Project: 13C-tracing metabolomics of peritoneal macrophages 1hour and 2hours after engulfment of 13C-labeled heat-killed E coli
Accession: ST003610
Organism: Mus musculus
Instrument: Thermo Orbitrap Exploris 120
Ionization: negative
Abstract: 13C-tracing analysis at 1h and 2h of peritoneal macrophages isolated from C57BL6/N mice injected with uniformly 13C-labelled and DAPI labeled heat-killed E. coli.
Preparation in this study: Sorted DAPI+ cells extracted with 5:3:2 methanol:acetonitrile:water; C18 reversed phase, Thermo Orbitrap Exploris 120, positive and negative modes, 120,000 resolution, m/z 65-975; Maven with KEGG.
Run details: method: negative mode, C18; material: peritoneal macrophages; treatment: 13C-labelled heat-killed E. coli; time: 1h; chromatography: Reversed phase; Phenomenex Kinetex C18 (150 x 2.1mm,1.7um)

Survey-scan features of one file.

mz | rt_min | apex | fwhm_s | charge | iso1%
500.278 | 2.16 | 1.1e6 | 2 | 1 | 26
269.212 | 2.16 | 7.6e5 | 2 | - | -
315.254 | 2.17 | 1.1e7 | 2 | 1 | 22
351.231 | 2.17 | 2.1e6 | 2 | 1 | 27
465.306 | 2.17 | 2.0e6 | 2 | 1 | 37
563.381 | 2.17 | 1.7e6 | 2 | 1 | 45
257.176 | 2.17 | 2.2e7 | 2 | 1 | 14
587.471 | 2.17 | 5.1e6 | 2 | 1 | 38
428.874 | 2.17 | 9.4e5 | 2 | - | -
352.202 | 2.18 | 1.2e6 | 8 | - | -
255.233 | 2.18 | 1.2e6 | 20 | - | -
172.142 | 2.18 | 8.7e5 | 1 | - | -
313.079 | 2.19 | 2.6e6 | 2 | - | -
377.299 | 2.19 | 1.5e6 | 18 | - | -
283.264 | 2.19 | 9.5e5 | 20 | - | -
403.289 | 2.19 | 1.9e6 | 11 | 1 | 28
375.294 | 2.20 | 6.7e7 | 19 | 1 | 21
305.197 | 2.20 | 3.3e7 | 13 | 1 | 13
351.203 | 2.20 | 2.2e7 | 15 | 1 | 11
519.391 | 2.20 | 9.1e6 | 13 | 1 | 33
501.435 | 2.20 | 6.2e6 | 2 | 1 | 35
453.271 | 2.20 | 3.6e6 | 20 | - | -
477.344 | 2.20 | 2.1e6 | 2 | 1 | 31
470.261 | 2.20 | 1.4e6 | 23 | - | -
367.223 | 2.20 | 9.3e5 | 11 | - | -
391.290 | 2.20 | 9.0e5 | 15 | - | -
347.262 | 2.20 | 8.3e5 | 11 | - | -
365.218 | 2.20 | 4.1e7 | 13 | - | -
171.139 | 2.20 | 2.0e7 | 2 | 1 | 10
392.309 | 2.20 | 2.2e6 | 18 | - | -
389.322 | 2.20 | 1.6e6 | 15 | - | -
617.482 | 2.20 | 1.3e6 | 10 | 1 | 45
367.161 | 2.20 | 8.5e5 | 12 | - | -
407.266 | 2.21 | 2.5e6 | 18 | - | -
306.197 | 2.21 | 2.4e6 | 12 | 1 | 22
611.402 | 2.21 | 1.2e6 | 8 | 1 | 50
451.291 | 2.21 | 8.7e5 | 10 | - | -
579.358 | 2.21 | 7.9e5 | 10 | - | -
411.170 | 2.21 | 3.2e6 | 14 | - | -
361.278 | 2.21 | 3.0e6 | 16 | - | -
468.290 | 2.21 | 2.6e6 | 20 | 1 | 21
535.403 | 2.21 | 9.6e5 | 8 | - | -
271.228 | 2.22 | 4.8e6 | 2 | 1 | 20
307.194 | 2.22 | 2.4e6 | 13 | 1 | 15
426.187 | 2.22 | 9.7e5 | 8 | - | -
865.502 | 2.22 | 8.1e6 | 2 | 1 | 58
593.373 | 2.22 | 1.6e6 | 16 | - | -
454.274 | 2.22 | 8.4e5 | 19 | - | -
327.254 | 2.23 | 1.2e6 | 1 | 1 | 22
389.309 | 2.23 | 2.5e8 | 19 | 1 | 24
467.287 | 2.23 | 1.1e7 | 21 | - | -
425.185 | 2.23 | 5.6e6 | 13 | - | -
366.222 | 2.23 | 5.4e6 | 12 | - | -
449.294 | 2.23 | 3.1e6 | 11 | - | -
417.341 | 2.23 | 1.3e6 | 14 | - | -
313.239 | 2.23 | 1.0e6 | 2 | 1 | 24
97.328 | 2.23 | 8.9e5 | 17 | - | -
473.385 | 2.23 | 2.5e6 | 12 | 1 | 33
841.502 | 2.24 | 1.1e7 | 1 | 1 | 49
701.594 | 2.24 | 1.3e6 | 11 | - | -
604.462 | 2.24 | 9.4e5 | 2 | 1 | 53
533.406 | 2.24 | 1.8e7 | 12 | 1 | 34
367.215 | 2.24 | 2.7e6 | 11 | - | -
791.487 | 2.24 | 1.9e6 | 2 | 1 | 50
269.212 | 2.24 | 1.3e6 | 2 | 1 | 17
116.929 | 2.25 | 1.6e7 | 2 | - | -
185.155 | 2.26 | 1.2e6 | 2 | - | -
817.503 | 2.26 | 2.4e7 | 2 | 1 | 52
90.834 | 2.26 | 9.9e5 | 2 | - | -
116.929 | 2.27 | 1.8e7 | 1 | - | -
117.929 | 2.27 | 2.3e6 | 3 | - | -
788.545 | 2.27 | 1.7e6 | 12 | 1 | 48
767.487 | 2.27 | 1.2e6 | 1 | 1 | 50
737.537 | 2.27 | 9.3e5 | 21 | - | -
867.518 | 2.27 | 9.3e6 | 1 | 1 | 57
766.539 | 2.27 | 2.9e6 | 19 | - | -
618.477 | 2.27 | 2.0e6 | 1 | 1 | 35
786.529 | 2.27 | 1.5e6 | 9 | 1 | 44
574.451 | 2.27 | 8.5e5 | 2 | 1 | 39
843.518 | 2.28 | 7.4e6 | 3 | - | -
329.288 | 2.28 | 1.3e6 | 18 | - | -
793.503 | 2.29 | 1.2e7 | 2 | 1 | 47
185.155 | 2.29 | 2.1e6 | 2 | 1 | 12
515.451 | 2.29 | 8.7e5 | 2 | 1 | 38
379.244 | 2.29 | 7.8e5 | 14 | - | -
844.522 | 2.29 | 3.9e6 | 3 | - | -
743.487 | 2.29 | 2.9e6 | 1 | 1 | 45
297.244 | 2.29 | 1.5e6 | 2 | 1 | 17
767.543 | 2.29 | 1.5e6 | 22 | - | -
437.128 | 2.29 | 8.3e5 | 2 | - | -
869.534 | 2.30 | 1.2e7 | 2 | 1 | 62
711.479 | 2.31 | 1.1e6 | 12 | 1 | 68
769.503 | 2.31 | 1.9e7 | 1 | 1 | 45
881.519 | 2.31 | 1.8e6 | 2 | 1 | 64
838.560 | 2.31 | 1.3e6 | 7 | - | -
698.471 | 2.31 | 1.1e6 | 9 | 1 | 59
85.501 | 2.31 | 8.1e5 | 1 | - | -
907.534 | 2.32 | 1.1e6 | 2 | 1 | 80
810.529 | 2.32 | 1.1e6 | 9 | - | -
116.929 | 2.32 | 2.5e7 | 2 | - | -
588.467 | 2.32 | 1.6e6 | 2 | 1 | 47
165.041 | 2.32 | 1.3e6 | 1 | - | -
325.184 | 2.33 | 2.2e6 | 24 | 1 | 21
698.973 | 2.33 | 9.6e5 | 11 | - | -
819.518 | 2.33 | 8.5e7 | 2 | 1 | 51
311.169 | 2.33 | 2.4e6 | 24 | 1 | 21
91.170 | 2.33 | 1.9e6 | 2 | - | -
764.550 | 2.33 | 1.0e6 | 1 | 1 | 45
711.981 | 2.33 | 8.5e5 | 11 | - | -
202.079 | 2.34 | 3.9e6 | 26 | - | -
145.963 | 2.34 | 2.1e6 | 18 | - | -
265.148 | 2.34 | 1.2e6 | 31 | - | -
845.534 | 2.34 | 8.1e6 | 2 | 1 | 55
134.895 | 2.34 | 7.1e6 | 2 | - | -
136.892 | 2.34 | 2.8e6 | 1 | - | -
871.550 | 2.34 | 2.3e6 | 1 | 1 | 59
118.927 | 2.34 | 9.9e5 | 19 | - | -
857.518 | 2.35 | 2.2e7 | 1 | 1 | 46
366.222 | 2.35 | 2.2e6 | 2 | - | -
95.280 | 2.35 | 8.4e5 | 1 | - | -
883.534 | 2.35 | 2.0e7 | 2 | 1 | 54
114.934 | 2.35 | 1.5e6 | 11 | - | -
117.929 | 2.36 | 3.4e6 | 7 | - | -
297.153 | 2.36 | 9.9e5 | 18 | - | -
795.518 | 2.37 | 4.1e7 | 1 | 1 | 47
88.391 | 2.37 | 1.9e6 | 1 | - | -
821.534 | 2.37 | 2.2e7 | 2 | 1 | 49
833.518 | 2.37 | 3.5e6 | 2 | 1 | 54
205.160 | 2.37 | 3.3e6 | 1 | 1 | 14
871.550 | 2.37 | 3.1e6 | 1 | 1 | 56
366.222 | 2.37 | 1.5e6 | 3 | - | -
91.282 | 2.37 | 8.9e5 | 2 | - | -
199.170 | 2.38 | 1.5e6 | 1 | - | -
145.963 | 2.38 | 1.7e6 | 4 | - | -
745.503 | 2.39 | 8.2e6 | 2 | 1 | 38
859.534 | 2.39 | 8.0e6 | 2 | 1 | 50
199.170 | 2.39 | 4.5e6 | 1 | 1 | 15
529.466 | 2.39 | 3.0e6 | 2 | 1 | 29
299.259 | 2.39 | 1.1e6 | 2 | 1 | 19
505.375 | 2.39 | 9.3e5 | 2 | 1 | 41
381.260 | 2.39 | 7.9e5 | 15 | 1 | 28
271.228 | 2.39 | 8.6e5 | 2 | 1 | 28
341.174 | 2.40 | 2.8e7 | 16 | 1 | 10
847.549 | 2.40 | 2.0e6 | 1 | 1 | 50
116.929 | 2.40 | 2.7e7 | 3 | - | -
771.518 | 2.41 | 7.3e7 | 1 | 1 | 46
85.725 | 2.41 | 3.7e6 | 1 | - | -
843.539 | 2.41 | 2.1e6 | 1 | 1 | 54
342.173 | 2.41 | 1.6e6 | 14 | - | -
85.836 | 2.41 | 1.5e6 | 1 | - | -
339.200 | 2.41 | 1.3e6 | 18 | - | -
344.175 | 2.41 | 1.2e6 | 15 | - | -
871.533 | 2.41 | 1.1e6 | 1 | 1 | 34
821.534 | 2.41 | 1.6e7 | 1 | 1 | 48
869.555 | 2.42 | 5.0e6 | 2 | 1 | 58
136.892 | 2.42 | 2.3e6 | 1 | - | -
444.246 | 2.43 | 4.2e6 | 34 | - | -
145.963 | 2.43 | 2.0e6 | 13 | - | -
401.141 | 2.43 | 1.7e6 | 16 | - | -
446.243 | 2.43 | 1.5e6 | 33 | 1 | 18
873.565 | 2.43 | 1.3e6 | 2 | 1 | 74
909.550 | 2.43 | 2.9e6 | 2 | 1 | 55
442.266 | 2.43 | 8.2e5 | 33 | - | -
117.929 | 2.44 | 3.2e6 | 1 | - | -
797.534 | 2.44 | 8.3e6 | 2 | 1 | 51
117.929 | 2.44 | 3.1e6 | 7 | - | -
443.242 | 2.45 | 1.9e7 | 37 | - | -
445.239 | 2.45 | 7.2e6 | 33 | - | -
136.892 | 2.45 | 3.9e6 | 6 | - | -
436.283 | 2.45 | 1.4e6 | 3 | - | -
158.939 | 2.46 | 2.3e6 | 10 | - | -
769.502 | 2.47 | 1.3e6 | 2 | 1 | 45
823.550 | 2.48 | 1.6e7 | 2 | 1 | 55
98.395 | 2.48 | 1.0e6 | 3 | - | -
98.506 | 2.48 | 9.7e5 | 1 | - | -
795.518 | 2.48 | 7.8e5 | 2 | 1 | 53
885.549 | 2.49 | 1.3e8 | 1 | 1 | 51
98.395 | 2.49 | 6.3e6 | 1 | - | -
98.507 | 2.49 | 3.1e6 | 1 | - | -
911.565 | 2.50 | 2.4e6 | 2 | 1 | 49
413.247 | 2.51 | 1.1e6 | 1 | 1 | 21
719.487 | 2.51 | 1.0e6 | 2 | 1 | 33
835.534 | 2.51 | 3.8e6 | 2 | 1 | 51
747.519 | 2.53 | 4.5e6 | 2 | 1 | 42
441.263 | 2.53 | 3.2e6 | 43 | - | -
745.503 | 2.54 | 1.7e6 | 3 | 1 | 44
773.533 | 2.55 | 5.4e7 | 1 | 1 | 45
85.949 | 2.55 | 2.8e6 | 1 | - | -
771.518 | 2.55 | 1.7e6 | 2 | 1 | 55
86.060 | 2.55 | 1.1e6 | 1 | - | -
871.570 | 2.55 | 8.3e5 | 3 | - | -
861.550 | 2.55 | 6.9e6 | 2 | 1 | 55
389.247 | 2.55 | 8.6e5 | 2 | 1 | 21
897.586 | 2.55 | 8.5e5 | 3 | 1 | 57
327.233 | 2.56 | 3.4e6 | 2 | 1 | 28
363.210 | 2.56 | 1.4e6 | 2 | 1 | 29
158.939 | 2.56 | 2.7e6 | 4 | - | -
135.895 | 2.57 | 1.3e6 | 28 | - | -
799.549 | 2.58 | 2.8e6 | 2 | 1 | 49
116.929 | 2.59 | 2.4e7 | 2 | - | -
117.929 | 2.59 | 2.9e6 | 4 | - | -
443.260 | 2.59 | 1.2e6 | 44 | - | -
365.265 | 2.60 | 1.1e8 | 66 | 1 | 19
588.342 | 2.60 | 1.7e6 | 72 | - | -
536.381 | 2.60 | 1.6e6 | 67 | - | -
118.927 | 2.60 | 7.9e5 | 42 | - | -
888.569 | 2.60 | 1.7e6 | 2 | 1 | 24
136.892 | 2.63 | 3.6e6 | 3 | - | -
116.929 | 2.64 | 2.3e7 | 4 | - | -
227.202 | 2.64 | 4.4e6 | 2 | 1 | 18
557.497 | 2.64 | 2.4e6 | 2 | 1 | 35
303.233 | 2.65 | 9.1e6 | 2 | 1 | 20
339.210 | 2.65 | 1.9e6 | 2 | 1 | 19
633.529 | 2.65 | 1.5e6 | 2 | 1 | 47
135.895 | 2.66 | 1.5e6 | 1 | 1 | 7
136.892 | 2.66 | 3.9e6 | 2 | - | -
913.581 | 2.67 | 2.6e6 | 2 | 1 | 63
329.249 | 2.67 | 2.0e6 | 2 | 1 | 29
485.271 | 2.67 | 1.8e6 | 80 | - | -
515.282 | 2.67 | 8.7e5 | 59 | - | -
393.296 | 2.67 | 8.6e5 | 71 | - | -
145.963 | 2.69 | 1.9e6 | 2 | - | -
117.929 | 2.70 | 2.7e6 | 9 | - | -
253.217 | 2.70 | 2.0e6 | 3 | - | -
441.278 | 2.70 | 1.3e6 | 1 | 1 | 24
116.929 | 2.72 | 2.0e7 | 1 | - | -
145.963 | 2.72 | 1.6e6 | 2 | - | -
797.534 | 2.73 | 9.2e5 | 2 | 1 | 64
513.366 | 2.73 | 9.1e5 | 75 | - | -
136.892 | 2.73 | 4.3e6 | 4 | - | -
369.258 | 2.73 | 1.4e6 | 80 | - | -
279.233 | 2.73 | 5.6e6 | 2 | 1 | 17
135.895 | 2.73 | 1.9e6 | 5 | - | -
145.963 | 2.73 | 1.8e6 | 1 | - | -
609.528 | 2.73 | 1.4e6 | 2 | 1 | 49
365.249 | 2.73 | 1.3e6 | 3 | 1 | 23
116.929 | 2.74 | 2.3e7 | 4 | - | -
587.339 | 2.74 | 5.1e6 | 79 | - | -
117.929 | 2.74 | 2.5e6 | 2 | - | -
158.939 | 2.75 | 3.0e6 | 14 | - | -
136.892 | 2.77 | 4.2e6 | 1 | - | -
487.268 | 2.77 | 8.5e5 | 65 | - | -
391.262 | 2.78 | 2.0e6 | 2 | 1 | 20
367.269 | 2.78 | 1.5e6 | 11 | - | -
136.892 | 2.78 | 4.4e6 | 1 | - | -
721.503 | 2.78 | 2.2e6 | 2 | - | -
747.518 | 2.79 | 9.5e6 | 3 | 1 | 46
773.534 | 2.80 | 1.7e6 | 3 | 1 | 59
241.217 | 2.80 | 1.5e6 | 2 | 1 | 18
590.339 | 2.80 | 7.8e5 | 52 | - | -
116.929 | 2.80 | 2.1e7 | 3 | - | -
132.900 | 2.81 | 8.1e5 | 20 | - | -
305.249 | 2.81 | 9.2e5 | 2 | - | -
158.939 | 2.82 | 3.5e6 | 3 | 1 | 3
863.565 | 2.82 | 1.1e6 | 4 | 1 | 52
775.550 | 2.82 | 7.8e5 | 3 | - | -
135.895 | 2.82 | 1.7e6 | 4 | - | -
136.892 | 2.83 | 4.7e6 | 4 | - | -
153.869 | 2.83 | 1.1e6 | 15 | - | -
117.929 | 2.84 | 2.6e6 | 5 | - | -
513.356 | 2.84 | 1.1e6 | 73 | - | -
512.362 | 2.85 | 6.9e6 | 81 | - | -
114.934 | 2.85 | 8.9e5 | 2 | - | -
589.336 | 2.86 | 2.0e6 | 80 | - | -
116.929 | 2.86 | 2.2e7 | 3 | - | -
117.929 | 2.86 | 2.5e6 | 5 | - | -
135.895 | 2.86 | 1.8e6 | 7 | - | -
136.892 | 2.87 | 4.6e6 | 3 | - | -
331.264 | 2.90 | 1.6e6 | 2 | 1 | 25
367.242 | 2.90 | 1.1e6 | 2 | 1 | 22
116.929 | 2.90 | 2.0e7 | 2 | - | -
134.895 | 2.90 | 1.5e7 | 1 | - | -
116.929 | 2.91 | 2.1e7 | 2 | - | -
145.963 | 2.91 | 1.7e6 | 2 | - | -
145.963 | 2.93 | 1.5e6 | 1 | - | -
509.362 | 2.97 | 5.9e7 | 82 | 1 | 34
117.929 | 2.97 | 2.3e6 | 3 | - | -
136.892 | 2.98 | 5.2e6 | 3 | - | -
722.513 | 2.98 | 2.0e6 | 30 | - | -
132.900 | 2.99 | 9.6e5 | 11 | - | -
116.929 | 2.99 | 1.9e7 | 2 | - | -
585.529 | 2.99 | 7.2e6 | 3 | 1 | 41
351.221 | 2.99 | 1.5e6 | 3 | 1 | 20
291.210 | 2.99 | 1.0e6 | 2 | 1 | 20
255.233 | 3.00 | 4.2e7 | 2 | 1 | 18
134.895 | 3.00 | 1.9e7 | 8 | - | -
136.892 | 3.00 | 5.9e6 | 1 | - | -
158.939 | 3.00 | 3.8e6 | 9 | - | -
135.895 | 3.00 | 2.2e6 | 4 | - | -
117.929 | 3.01 | 2.5e6 | 3 | - | -
116.929 | 3.01 | 2.1e7 | 4 | - | -
136.892 | 3.01 | 5.4e6 | 3 | - | -
145.963 | 3.01 | 1.7e6 | 4 | - | -
158.939 | 3.02 | 3.7e6 | 4 | - | -
611.544 | 3.03 | 1.1e6 | 2 | 1 | 49
281.249 | 3.04 | 6.4e6 | 2 | 1 | 19
317.225 | 3.04 | 8.9e5 | 2 | 1 | 23
114.935 | 3.05 | 9.6e5 | 1 | - | -
117.929 | 3.06 | 2.5e6 | 1 | - | -
145.963 | 3.06 | 1.9e6 | 18 | - | -
153.869 | 3.06 | 1.3e6 | 9 | - | -
572.482 | 3.06 | 9.6e5 | 8 | - | -
112.986 | 3.07 | 8.2e5 | 13 | - | -
158.939 | 3.09 | 3.5e6 | 2 | - | -
367.269 | 3.09 | 1.2e6 | 5 | - | -
723.517 | 3.09 | 9.0e5 | 29 | - | -
117.929 | 3.09 | 2.2e6 | 1 | - | -
136.892 | 3.11 | 4.7e6 | 4 | - | -
153.869 | 3.11 | 1.4e6 | 2 | - | -
116.929 | 3.13 | 2.2e7 | 3 | - | -
158.939 | 3.13 | 3.5e6 | 2 | - | -
153.869 | 3.13 | 1.2e6 | 1 | - | -
116.929 | 3.14 | 2.1e7 | 1 | - | -
153.869 | 3.16 | 1.7e6 | 1 | - | -
135.895 | 3.16 | 2.0e6 | 4 | - | -
136.892 | 3.19 | 5.9e6 | 6 | - | -
419.152 | 3.19 | 1.9e6 | 60 | 1 | 15
158.939 | 3.20 | 3.9e6 | 5 | - | -
116.929 | 3.21 | 2.2e7 | 4 | - | -
117.929 | 3.21 | 2.5e6 | 1 | - | -
134.895 | 3.22 | 1.9e7 | 1 | - | -
135.895 | 3.22 | 2.2e6 | 9 | - | -
393.278 | 3.22 | 1.1e6 | 2 | 1 | 22
132.900 | 3.22 | 8.9e5 | 1 | - | -
421.148 | 3.23 | 8.6e5 | 33 | - | -
116.929 | 3.24 | 2.2e7 | 3 | - | -
275.054 | 3.24 | 4.3e6 | 61 | - | -
158.939 | 3.24 | 4.1e6 | 15 | - | -
277.051 | 3.24 | 2.2e6 | 59 | - | -
153.869 | 3.24 | 1.4e6 | 3 | - | -
132.900 | 3.24 | 9.9e5 | 2 | - | -
367.270 | 3.25 | 8.3e5 | 3 | - | -
155.866 | 3.26 | 1.1e6 | 53 | - | -
134.895 | 3.28 | 1.9e7 | 11 | - | -
136.892 | 3.28 | 6.1e6 | 4 | - | -
117.929 | 3.28 | 2.7e6 | 2 | - | -
153.869 | 3.29 | 1.5e6 | 3 | - | -
116.929 | 3.32 | 2.1e7 | 1 | - | -
117.929 | 3.32 | 2.7e6 | 3 | - | -
738.507 | 3.33 | 7.6e5 | 23 | 1 | 65
117.929 | 3.34 | 2.9e6 | 2 | - | -
367.269 | 3.34 | 8.1e5 | 9 | - | -
136.892 | 3.35 | 4.4e6 | 1 | - | -
136.892 | 3.37 | 4.5e6 | 6 | - | -
775.549 | 3.39 | 7.9e5 | 5 | - | -
112.986 | 3.39 | 7.6e5 | 6 | - | -
117.929 | 3.40 | 2.9e6 | 2 | - | -
145.963 | 3.41 | 1.9e6 | 8 | - | -
135.895 | 3.44 | 1.6e6 | 2 | - | -
116.929 | 3.44 | 2.5e7 | 8 | - | -
118.927 | 3.46 | 8.1e5 | 12 | - | -
116.929 | 3.46 | 2.4e7 | 1 | - | -
136.892 | 3.46 | 4.2e6 | 2 | - | -
117.929 | 3.46 | 2.7e6 | 1 | - | -
135.895 | 3.46 | 1.7e6 | 14 | - | -
569.329 | 3.46 | 2.7e6 | 71 | - | -
116.929 | 3.47 | 2.4e7 | 3 | - | -
571.325 | 3.48 | 1.2e6 | 68 | - | -
654.462 | 3.48 | 9.2e5 | 69 | - | -
145.963 | 3.48 | 1.6e6 | 2 | - | -
748.529 | 3.48 | 8.3e5 | 39 | - | -
401.141 | 3.48 | 8.0e5 | 41 | 1 | 16
117.929 | 3.49 | 2.8e6 | 2 | - | -
570.331 | 3.50 | 1.1e6 | 63 | - | -
755.527 | 3.50 | 8.7e5 | 33 | - | -
117.929 | 3.53 | 2.7e6 | 3 | - | -
116.929 | 3.53 | 2.3e7 | 2 | - | -
136.892 | 3.53 | 4.2e6 | 2 | - | -
613.560 | 3.53 | 3.7e6 | 3 | 1 | 40
379.252 | 3.53 | 1.5e6 | 3 | 1 | 18
283.264 | 3.54 | 3.3e7 | 3 | 1 | 19
319.241 | 3.54 | 2.8e6 | 2 | 1 | 20
145.963 | 3.54 | 1.9e6 | 5 | - | -
153.869 | 3.55 | 1.2e6 | 4 | - | -
116.929 | 3.55 | 2.5e7 | 5 | - | -
750.591 | 3.56 | 7.8e5 | 23 | - | -
749.589 | 3.57 | 1.4e6 | 28 | - | -
136.892 | 3.58 | 4.5e6 | 2 | - | -
444.246 | 3.59 | 8.1e5 | 31 | - | -
116.929 | 3.59 | 3.3e7 | 3 | - | -
158.939 | 3.59 | 3.8e6 | 6 | - | -
118.927 | 3.62 | 1.0e6 | 2 | - | -
341.174 | 3.62 | 1.2e7 | 46 | - | -
343.171 | 3.62 | 4.8e6 | 44 | - | -
136.892 | 3.62 | 4.3e6 | 2 | - | -
153.869 | 3.62 | 1.5e6 | 3 | - | -
145.963 | 3.63 | 1.8e6 | 4 | - | -
117.929 | 3.63 | 3.9e6 | 1 | - | -
118.927 | 3.64 | 1.1e6 | 2 | 1 | 7
153.869 | 3.64 | 1.1e6 | 1 | - | -
117.929 | 3.65 | 4.1e6 | 1 | - | -
134.895 | 3.65 | 1.3e7 | 2 | - | -
158.939 | 3.66 | 5.0e6 | 6 | - | -
655.455 | 3.66 | 8.6e5 | 54 | - | -
677.550 | 3.66 | 7.7e6 | 43 | 1 | 44
342.178 | 3.66 | 1.4e6 | 41 | - | -
523.378 | 3.66 | 9.8e5 | 31 | 1 | 32
116.929 | 3.67 | 3.7e7 | 1 | - | -
145.963 | 3.67 | 1.9e6 | 14 | - | -
653.459 | 3.68 | 2.0e6 | 69 | - | -
